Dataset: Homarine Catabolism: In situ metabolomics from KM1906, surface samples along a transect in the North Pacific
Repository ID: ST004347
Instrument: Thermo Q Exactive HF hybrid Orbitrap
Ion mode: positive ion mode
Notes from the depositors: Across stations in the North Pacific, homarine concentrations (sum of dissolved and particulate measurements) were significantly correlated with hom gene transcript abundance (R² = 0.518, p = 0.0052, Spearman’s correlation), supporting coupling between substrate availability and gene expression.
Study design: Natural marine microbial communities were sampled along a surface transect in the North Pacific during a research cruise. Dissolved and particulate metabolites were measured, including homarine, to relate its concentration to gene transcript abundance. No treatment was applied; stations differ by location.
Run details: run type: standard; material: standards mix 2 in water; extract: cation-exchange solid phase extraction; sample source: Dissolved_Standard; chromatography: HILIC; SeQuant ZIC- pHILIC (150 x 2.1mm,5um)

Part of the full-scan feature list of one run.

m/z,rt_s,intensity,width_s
261.116,595,6.9e5,21
293.063,595,5.4e5,21
488.178,595,1.9e5,24
227.053,596,1.9e7,17
87.045,596,3.8e6,15
211.079,596,9.0e5,17
105.055,596,3.0e5,16
222.097,597,5.3e6,15
205.071,597,3.7e6,15
119.034,597,3.0e6,15
272.134,597,2.5e6,17
101.024,597,1.9e6,14
144.102,597,7.5e5,19
121.069,598,4.1e5,17
93.055,598,3.5e5,15
242.127,598,2.6e5,16
481.153,598,2.3e5,14
128.071,598,2.2e5,15
279.094,598,2.4e5,20
83.061,600,8.0e5,339
241.069,600,2.7e5,20
346.055,601,4.4e6,16
213.073,602,6.9e5,17
300.165,602,4.0e5,22
368.037,604,4.1e5,19
148.004,604,2.8e5,26
191.092,604,2.0e5,18
169.986,605,2.5e5,26
86.061,608,4.4e5,9
124.087,608,4.1e5,7
90.056,611,1.0e7,19
340.036,611,2.4e5,18
158.118,615,3.0e5,23
220.064,617,1.2e7,18
264.028,617,2.1e5,13
242.046,618,4.4e5,14
666.133,624,5.7e5,16
128.954,632,4.7e5,29
207.105,638,6.2e5,20
114.092,639,4.8e5,26
60.045,641,4.0e5,35
114.092,644,4.8e5,5
88.076,644,3.3e5,26
156.033,647,4.7e6,20
219.048,647,9.5e5,21
178.015,648,1.1e6,20
199.997,648,5.1e5,24
124.087,648,3.6e5,5
88.076,648,3.4e5,117
128.954,653,3.3e5,11
146.118,654,3.0e7,23
179.074,654,5.9e6,15
87.045,654,2.7e6,23
117.055,654,5.9e5,16
110.027,655,1.0e6,20
128.954,664,5.1e5,68
203.115,664,2.7e5,16
159.077,665,1.2e7,17
130.159,669,2.0e5,165
348.071,670,2.6e6,18
370.053,670,4.0e5,17
62.061,672,9.4e5,394
230.103,672,3.9e5,17
72.082,672,3.1e5,25
349.075,673,2.8e5,17
124.087,675,3.8e5,32
72.082,677,2.9e5,60
88.040,677,9.2e5,16
75.056,677,3.0e5,254
148.061,679,9.2e6,16
664.117,681,2.3e6,15
686.099,681,2.6e5,15
250.988,682,2.4e6,377
228.117,682,1.4e6,18
332.562,682,5.1e5,15
139.988,683,2.7e5,26
110.072,684,6.0e5,20
249.096,685,8.1e5,19
227.114,686,1.4e7,18
210.088,686,4.2e5,18
123.056,686,3.1e5,25
367.094,687,7.2e5,175
156.077,687,3.7e5,22
228.111,687,2.0e5,19
203.115,688,2.7e5,18
90.056,692,5.9e6,18
154.017,692,7.4e5,17
72.045,692,2.1e5,18
140.038,702,1.9e6,23
162.020,702,3.8e5,21
60.065,703,3.0e5,5
184.002,704,2.6e5,24
227.053,705,1.9e5,15
193.090,712,1.0e7,17
131.071,712,2.6e6,17
186.953,712,2.1e5,55
200.968,713,1.9e5,102
208.935,715,2.8e5,44
214.984,715,2.6e5,102
141.984,718,2.1e5,97
